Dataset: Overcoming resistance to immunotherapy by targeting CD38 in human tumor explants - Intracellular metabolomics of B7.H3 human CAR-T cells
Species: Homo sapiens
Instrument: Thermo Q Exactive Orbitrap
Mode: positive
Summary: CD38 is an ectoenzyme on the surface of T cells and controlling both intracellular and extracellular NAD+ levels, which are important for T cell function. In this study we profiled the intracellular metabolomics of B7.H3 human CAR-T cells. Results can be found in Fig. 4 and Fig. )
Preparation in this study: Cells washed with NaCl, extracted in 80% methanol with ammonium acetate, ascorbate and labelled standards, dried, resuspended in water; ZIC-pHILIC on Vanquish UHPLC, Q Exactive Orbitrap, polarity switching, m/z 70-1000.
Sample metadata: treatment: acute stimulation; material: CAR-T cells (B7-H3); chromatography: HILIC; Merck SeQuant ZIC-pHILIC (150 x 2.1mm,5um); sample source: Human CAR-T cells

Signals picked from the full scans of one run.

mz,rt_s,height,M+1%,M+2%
385.128,485,3.6e5,-,-
236.064,485,3.2e5,-,-
276.119,486,1.2e6,-,-
273.120,486,7.6e5,-,-
192.087,486,5.8e5,-,-
250.051,486,5.4e5,-,-
226.083,486,4.9e5,-,-
304.151,486,4.0e5,-,-
272.125,486,3.2e5,-,-
249.108,487,2.5e6,9,-
198.089,487,1.3e6,-,-
285.120,487,7.5e5,-,-
148.097,487,4.7e5,-,-
202.083,487,4.0e5,-,-
340.125,487,3.3e5,-,-
277.041,487,3.0e5,-,-
237.196,487,2.9e5,-,-
261.108,491,2.8e6,13,-
159.077,491,1.6e6,-,-
248.124,491,1.1e6,-,-
245.077,491,1.0e6,-,-
152.048,491,8.1e5,-,-
123.041,491,7.4e5,-,-
267.109,491,6.4e5,-,-
192.077,491,5.5e5,-,-
328.106,491,4.1e5,-,-
297.120,491,3.5e5,-,-
106.086,492,1.9e6,-,-
149.027,492,1.7e6,-,-
173.092,492,7.4e5,-,-
78.037,492,3.0e5,-,-
314.085,493,3.5e5,-,-
188.036,493,2.9e5,-,-
171.064,494,1.6e6,-,-
174.063,494,1.5e6,-,-
194.049,494,6.1e5,-,-
173.067,494,3.6e5,-,-
419.164,494,3.3e5,-,-
168.049,496,8.8e5,-,-
158.093,496,8.4e5,-,-
234.097,496,5.7e5,-,-
171.070,496,2.9e5,-,-
269.077,497,9.3e5,-,-
155.107,497,4.1e5,-,-
77.028,497,3.6e5,-,-
117.066,497,3.0e5,-,-
225.049,498,2.8e6,-,-
286.104,498,1.5e6,13,-
163.072,498,1.3e6,-,-
247.129,498,1.1e6,-,-
271.093,498,5.5e5,-,-
307.040,498,5.4e5,-,-
277.090,498,4.3e5,-,-
950.935,498,3.5e5,-,-
137.035,499,3.1e6,6,-
330.130,499,3.2e5,-,-
164.067,499,3.1e5,-,-
318.080,499,2.9e5,-,-
169.061,500,1.6e6,-,-
194.118,500,9.6e5,-,-
158.056,500,8.1e5,-,-
153.103,500,5.3e5,-,-
121.040,500,4.5e5,-,-
242.077,500,4.4e5,-,-
216.098,500,3.5e5,-,-
291.119,500,3.0e5,-,-
227.103,500,3.0e5,-,-
250.092,501,2.7e6,10,-
180.087,501,2.5e6,7,-
204.087,501,1.8e6,-,-
296.098,501,1.3e6,-,-
376.136,501,1.2e6,24,-
209.004,501,8.7e5,-,-
237.108,501,7.2e5,-,-
235.093,501,6.4e5,-,-
354.103,501,5.4e5,-,-
295.114,501,5.1e5,-,-
186.076,501,4.8e5,-,-
151.051,501,4.5e5,-,-
376.086,501,4.4e5,-,-
404.131,501,3.1e5,-,-
244.093,502,1.8e6,11,-
166.071,502,1.5e6,-,-
205.069,502,1.0e6,-,-
321.093,502,7.0e5,-,-
279.059,502,5.8e5,-,-
303.083,502,5.7e5,-,-
305.098,502,5.6e5,-,-
196.061,502,4.8e5,-,-
260.077,502,4.8e5,-,-
160.061,502,4.7e5,-,-
262.092,502,4.5e5,-,-
173.021,502,4.1e5,-,-
226.180,502,3.0e5,-,-
269.040,504,2.1e6,-,-
333.093,505,1.1e6,-,-
112.040,505,7.3e5,-,-
328.105,505,7.2e5,-,-
211.019,505,6.5e5,-,-
333.060,505,5.8e5,-,-
368.071,505,3.8e5,-,-
98.984,505,3.3e5,-,-
378.115,505,3.1e5,-,-
298.094,506,1.7e6,11,-
228.098,506,1.2e6,-,-
248.077,506,1.1e6,-,-
303.050,506,9.9e5,-,-
331.045,506,5.8e5,-,-
181.061,506,5.1e5,-,-
297.098,506,4.7e5,-,-
319.024,506,3.4e5,-,-
326.089,507,9.6e5,-,-
150.067,507,7.5e5,-,-
190.071,507,6.8e5,-,-
90.055,507,6.4e5,-,-
181.009,507,5.5e5,-,-
407.024,507,2.9e5,-,-
259.093,508,1.8e6,-,-
129.066,508,1.5e6,-,-
199.072,508,1.2e6,-,-
495.140,508,3.6e5,-,-
166.061,508,3.5e5,-,-
241.082,508,3.5e5,-,-
136.062,508,3.4e5,-,-
430.110,508,3.3e5,-,-
143.045,509,2.4e6,8,-
212.104,509,5.9e5,-,-
228.135,509,5.2e5,-,-
142.050,509,4.6e5,-,-
314.135,509,4.2e5,-,-
186.088,509,3.8e5,-,-
263.000,509,3.6e5,-,-
125.035,509,3.5e5,-,-
154.061,509,3.4e5,-,-
105.074,509,3.2e5,-,-
262.129,509,3.1e5,-,-
162.040,509,2.9e5,-,-
284.982,509,2.9e5,-,-
332.146,511,2.4e6,13,-
357.141,511,1.7e6,22,-
174.088,511,1.4e6,-,-
358.125,511,1.1e6,-,-
226.071,511,9.9e5,-,-
211.108,511,9.0e5,-,-
220.082,511,8.3e5,-,-
243.098,511,8.1e5,-,-
247.140,511,7.5e5,-,-
346.089,511,6.5e5,-,-
250.086,511,6.4e5,-,-
197.093,511,5.9e5,-,-
238.083,511,5.6e5,-,-
261.072,511,5.1e5,-,-
421.184,511,4.9e5,-,-
264.108,511,4.3e5,-,-
208.082,511,4.2e5,-,-
259.140,511,4.2e5,-,-
350.060,511,4.0e5,-,-
260.124,511,3.7e5,-,-
266.064,511,3.4e5,-,-
272.088,511,3.3e5,-,-
266.087,511,3.2e5,-,-
194.103,512,2.1e6,-,-
328.078,512,1.7e6,14,-
215.067,512,1.7e6,-,-
302.099,512,8.5e5,-,-
282.119,512,8.2e5,-,-
133.106,512,8.0e5,-,-
189.087,512,6.5e5,-,-
258.061,512,5.1e5,-,-
278.087,512,4.9e5,-,-
214.033,512,4.4e5,-,-
410.084,512,3.7e5,-,-
386.120,512,3.7e5,-,-
115.076,512,3.5e5,-,-
273.072,512,3.0e5,-,-
349.125,512,2.9e5,-,-
191.067,513,2.1e6,-,-
172.061,513,9.5e5,-,-
246.109,513,8.5e5,-,-
128.034,513,8.0e5,-,-
179.082,513,7.1e5,-,-
338.342,513,6.1e5,-,-
242.114,513,6.0e5,-,-
200.056,513,5.3e5,-,-
292.114,513,5.3e5,-,-
231.050,513,4.4e5,-,-
322.077,513,4.4e5,-,-
348.056,513,3.8e5,-,-
213.095,513,3.8e5,-,-
193.134,513,3.3e5,-,-
195.062,513,3.3e5,-,-
201.040,513,3.1e5,-,-
148.061,514,1.8e6,-,-
174.040,514,1.7e6,-,-
162.076,514,1.7e6,-,-
229.130,514,1.5e6,-,-
195.077,514,1.5e6,11,-
258.045,514,1.3e6,-,-
176.092,514,1.3e6,-,-
153.066,514,1.1e6,-,-
